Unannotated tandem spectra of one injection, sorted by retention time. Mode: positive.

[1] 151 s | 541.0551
(271.032) 999
(156.011) 707
(272.036) 103
(157.014) 64
(273.030) 43
(108.046) 23
(345.006) 13
(229.069) 12
(257.101) 12
(251.825) 11
(150.057) 11
(286.106) 11
(523.172) 11

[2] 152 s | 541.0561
(271.031) 999
(156.011) 596
(272.032) 137
(273.025) 55
(459.277) 38
(116.027) 30
(157.014) 29
(108.044) 22
(92.051) 21
(274.033) 17
(107.082) 17
(364.209) 17
(504.258) 16
(261.113) 15
(150.058) 14
(174.088) 13
(339.117) 13
(243.117) 13
(294.099) 13
(186.994) 12
(266.094) 12
(269.225) 12

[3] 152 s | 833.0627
(293.013) 999
(294.017) 196
(563.038) 189
(311.023) 60
(295.013) 47
(564.030) 31
(565.025) 31
(296.025) 29
(162.104) 17
(217.032) 16
(489.971) 16
(282.058) 16
(830.112) 16
(399.118) 16
(228.140) 15
(558.998) 15
(290.863) 14
(564.634) 14
(651.752) 14
(776.379) 14
(342.899) 13
(346.000) 13

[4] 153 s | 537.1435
(371.077) 999
(195.032) 639
(223.028) 535
(177.021) 491
(389.085) 397
(353.067) 372
(241.040) 345
(159.014) 239
(390.101) 202
(325.082) 175
(271.032) 170
(330.135) 123
(156.009) 116
(205.017) 109
(242.051) 104
(303.123) 96
(380.057) 94
(224.032) 91
(535.223) 89
(204.017) 84
(253.041) 81
(211.040) 79

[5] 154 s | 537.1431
(389.092) 999
(371.080) 996
(177.022) 747
(195.032) 744
(353.073) 491
(241.039) 424
(325.074) 354
(159.013) 310
(372.079) 230
(223.031) 169
(373.081) 147
(245.033) 140
(121.066) 131
(399.074) 112
(204.857) 109
(214.022) 105
(534.288) 105
(297.050) 102
(206.028) 99
(371.347) 99
(465.061) 99
(242.042) 96

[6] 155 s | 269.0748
(156.010) 999
(186.043) 690
(121.025) 591
(195.048) 528
(130.029) 522
(164.048) 504
(177.024) 237
(159.013) 219
(105.071) 171
(92.049) 147
(139.034) 144
(173.057) 144
(103.053) 141
(121.066) 138
(163.040) 138
(188.048) 132
(133.049) 126
(196.049) 123
(105.049) 114
(89.061) 111
(98.859) 108
(241.042) 108

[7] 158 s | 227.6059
(205.090) 999
(161.063) 555
(183.079) 544
(207.055) 365
(189.041) 251
(163.030) 161
(139.046) 124
(226.100) 100
(204.968) 92
(182.075) 84
(225.063) 80
(174.070) 71
(205.048) 71
(81.069) 69
(108.002) 67
(164.031) 65
(206.097) 65
(145.015) 63
(145.928) 63
(144.998) 61
(205.014) 61
(206.049) 61

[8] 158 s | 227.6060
(205.091) 999
(161.066) 869
(163.028) 647
(139.052) 355
(189.045) 284
(207.056) 265
(138.044) 201
(148.056) 197
(205.002) 174
(145.018) 158
(183.075) 150
(115.024) 130
(149.018) 130
(160.062) 119
(182.074) 119
(148.933) 115
(107.030) 111
(123.093) 99
(187.028) 91
(89.064) 87
(208.057) 87
(225.067) 87

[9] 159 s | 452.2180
(452.219) 999
(393.208) 762
(394.213) 79
(395.225) 33
(450.197) 27
(311.118) 26

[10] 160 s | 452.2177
(452.220) 999
(393.210) 475
(394.216) 88
(450.211) 27
(450.174) 25

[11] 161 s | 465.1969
(465.194) 999
(407.190) 181
(445.198) 47
(462.258) 45
(371.223) 44
(408.191) 44
(270.132) 42
(444.240) 39
(439.194) 38
(216.011) 37
(380.075) 36
(327.197) 35
(368.142) 33
(463.273) 32
(372.235) 30
(458.061) 30
(225.062) 29
(263.087) 29
(430.960) 29
(300.139) 28
(462.673) 28
(351.150) 27

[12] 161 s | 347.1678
(347.163) 999
(294.074) 88
(345.146) 83
(188.066) 76
(189.034) 74
(199.077) 67
(164.107) 65
(278.906) 65
(300.183) 65
(331.124) 62
(228.994) 60
(131.058) 58
(293.142) 58
(151.942) 55
(170.069) 55
(277.816) 55
(326.023) 55
(155.973) 53
(164.075) 53
(271.129) 53
(271.994) 53
(193.064) 51

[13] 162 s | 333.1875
(333.185) 999
(280.106) 137
(314.090) 134
(331.185) 134
(242.093) 110
(307.121) 105
(112.111) 99
(86.096) 86
(204.098) 86
(111.034) 78
(149.068) 78
(131.051) 75
(229.015) 72
(281.875) 72
(132.100) 70
(255.128) 70
(129.069) 67
(157.047) 67
(181.041) 67
(316.134) 67
(163.004) 64
(182.095) 64

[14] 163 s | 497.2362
(497.236) 999
(495.241) 336
(288.105) 27
(494.196) 26
(375.146) 24
(86.096) 20
(381.119) 20
(275.129) 19
(335.116) 19
(414.690) 19
(235.083) 18
(362.117) 18
(310.110) 17
(359.174) 17
(384.220) 17
(402.754) 17
(398.329) 16
(285.123) 16
(340.176) 16
(477.110) 16
(320.076) 15
(349.184) 15

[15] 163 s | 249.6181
(227.105) 999
(205.091) 411
(189.041) 297
(207.054) 297
(233.068) 248
(145.017) 207
(228.107) 137
(117.040) 133
(161.064) 106
(196.085) 100
(125.015) 94
(214.002) 84
(181.040) 78
(135.952) 74
(234.079) 72
(132.035) 70
(148.058) 68
(140.051) 66
(229.097) 66
(159.030) 57
(170.070) 57
(225.056) 57

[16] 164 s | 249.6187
(227.104) 999
(174.073) 580
(207.053) 495
(233.066) 404
(183.077) 352
(161.064) 290
(163.033) 285
(205.089) 257
(239.077) 238
(181.036) 233
(248.113) 200
(152.057) 190
(225.067) 162
(143.890) 152
(196.086) 152
(215.059) 152
(203.063) 147
(191.937) 133
(247.080) 133
(89.061) 128
(157.048) 124
(182.952) 124

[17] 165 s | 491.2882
(473.259) 999
(133.085) 449
(103.038) 437
(89.060) 285
(437.233) 260
(474.264) 191
(177.112) 188
(491.294) 162
(235.115) 80
(309.186) 73
(427.242) 65
(107.067) 61
(104.040) 60
(475.254) 56
(147.063) 55
(122.106) 50
(383.232) 50
(427.308) 48
(134.089) 47
(387.385) 47
(175.099) 46
(173.106) 41

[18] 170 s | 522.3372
(503.306) 999
(520.333) 991
(133.085) 433
(89.060) 418
(177.111) 268
(504.310) 234
(221.138) 106
(522.342) 76
(505.314) 57
(90.063) 46
(309.189) 40
(134.088) 34
(459.283) 28
(415.253) 27
(131.071) 26
(265.166) 24
(178.116) 22
(353.215) 21
(327.199) 18
(87.044) 15
(175.092) 14
(371.226) 14

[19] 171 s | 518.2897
(503.306) 999
(89.060) 785
(133.085) 548
(177.112) 466
(103.038) 171
(504.317) 149
(221.135) 131
(518.287) 102
(175.094) 90
(235.115) 77
(134.089) 71
(87.047) 70
(131.068) 51
(265.165) 51
(459.276) 49
(191.090) 43
(90.062) 41
(147.064) 40
(178.117) 39
(471.295) 39
(415.256) 35
(266.169) 34

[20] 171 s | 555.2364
(555.242) 999
(553.248) 529
(306.048) 114
(395.176) 108
(234.201) 98
(348.280) 92
(495.227) 87
(252.139) 85
(257.086) 85
(184.098) 79
(200.048) 79
(380.223) 74
(462.677) 74
(363.198) 71
(414.118) 69
(492.430) 69
(134.096) 66
(316.104) 66
(386.132) 63
(389.131) 63
(404.102) 63
(419.209) 63

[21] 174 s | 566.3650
(564.360) 999
(547.332) 709
(89.060) 430
(133.086) 399
(177.111) 156
(548.334) 151
(566.365) 69
(221.137) 61
(87.044) 50
(134.089) 32
(265.163) 32
(549.336) 32
(503.306) 27
(131.070) 24
(178.118) 22
(309.187) 18
(283.175) 16
(327.198) 15
(175.095) 12
(90.063) 11
(441.272) 11
(459.277) 11

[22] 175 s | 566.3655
(564.360) 999
(547.332) 727
(89.060) 359
(133.086) 273
(548.337) 176
(177.112) 132
(566.364) 72
(549.342) 68
(221.139) 55
(265.164) 36
(134.088) 30
(131.069) 24
(178.116) 24
(503.314) 20
(87.045) 17
(529.310) 17
(309.197) 15
(459.276) 14
(504.313) 13
(90.063) 13
(283.176) 11
(548.278) 10

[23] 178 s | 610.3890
(608.386) 999
(591.358) 481
(89.060) 301
(133.085) 283
(177.112) 123
(592.363) 108
(610.395) 62
(87.045) 36
(221.141) 28
(441.273) 18
(593.360) 18
(327.201) 17
(309.181) 16
(134.090) 13
(222.143) 13
(547.330) 13
(498.195) 10
(265.162) 10

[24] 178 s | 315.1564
(315.155) 999
(251.078) 158
(166.093) 105
(207.053) 90
(168.047) 79
(163.027) 67
(89.061) 63
(136.075) 44
(233.070) 41
(189.043) 37
(277.090) 37
(138.047) 34
(148.059) 32
(283.120) 32
(247.182) 31
(262.125) 31
(160.055) 29
(271.089) 29
(221.138) 29
(278.105) 29
(131.092) 28
(187.149) 28

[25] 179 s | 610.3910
(608.385) 999
(591.359) 448
(133.085) 350
(89.060) 304
(592.361) 147
(177.111) 94
(610.389) 73
(221.137) 35
(593.363) 34
(134.089) 29
(87.044) 25
(309.190) 23
(90.062) 21
(131.071) 16
(371.225) 13
(547.336) 13
(353.216) 12
(265.164) 12
(503.307) 12
(175.097) 10

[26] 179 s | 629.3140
(629.313) 999
(627.323) 269
(435.093) 26
(627.260) 26
(255.091) 23
(315.164) 23
(342.132) 23
(626.264) 23
(316.169) 21
(394.984) 21
(433.134) 20
(474.232) 20
(578.746) 19
(266.095) 18
(199.071) 18
(326.088) 18
(381.155) 18
(591.208) 18
(615.355) 18
(351.109) 17
(577.751) 17
(305.147) 17

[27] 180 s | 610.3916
(608.385) 999
(591.360) 459
(89.060) 348
(133.086) 322
(592.362) 138
(177.111) 107
(610.390) 72
(87.044) 37
(593.361) 31
(221.138) 28
(265.166) 23
(90.063) 22
(131.071) 21
(353.218) 16
(608.292) 14
(309.192) 12
(107.072) 11
(134.089) 11
(397.249) 11
(175.099) 11
(607.239) 10

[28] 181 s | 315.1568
(315.156) 999
(293.144) 408
(133.082) 195
(189.042) 111
(205.092) 107
(220.095) 107
(233.068) 107
(292.073) 100
(195.092) 93
(89.062) 86
(186.070) 86
(239.147) 83
(303.104) 83
(166.093) 79
(218.102) 76
(253.194) 76
(196.086) 74
(205.982) 72
(168.049) 70
(171.037) 70
(181.048) 70
(228.089) 70

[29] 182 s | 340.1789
(340.178) 999
(338.174) 68
(338.669) 47
(237.768) 24
(249.052) 23
(297.179) 23
(144.075) 21
(264.140) 18
(320.181) 18
(164.067) 17
(338.091) 17
(109.990) 16
(218.099) 16
(221.134) 16
(183.059) 16
(212.113) 15
(234.057) 15
(242.109) 15
(269.019) 15
(134.095) 14
(153.096) 14
(188.103) 14

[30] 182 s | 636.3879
(133.085) 999
(89.060) 715
(177.112) 461
(636.389) 394
(221.135) 245
(175.094) 91
(353.216) 84
(327.205) 83
(397.242) 66
(265.165) 65
(309.188) 55
(371.230) 54
(547.350) 54
(87.044) 50
(441.272) 49
(503.319) 44
(266.165) 41
(115.077) 38
(591.355) 34
(583.297) 31
(536.309) 27
(415.255) 27

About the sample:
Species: Homo sapiens
Instrument: maXis
Study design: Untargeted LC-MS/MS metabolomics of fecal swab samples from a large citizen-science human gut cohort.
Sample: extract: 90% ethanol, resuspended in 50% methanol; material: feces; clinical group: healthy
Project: AmericanGut3K dataset
Accession: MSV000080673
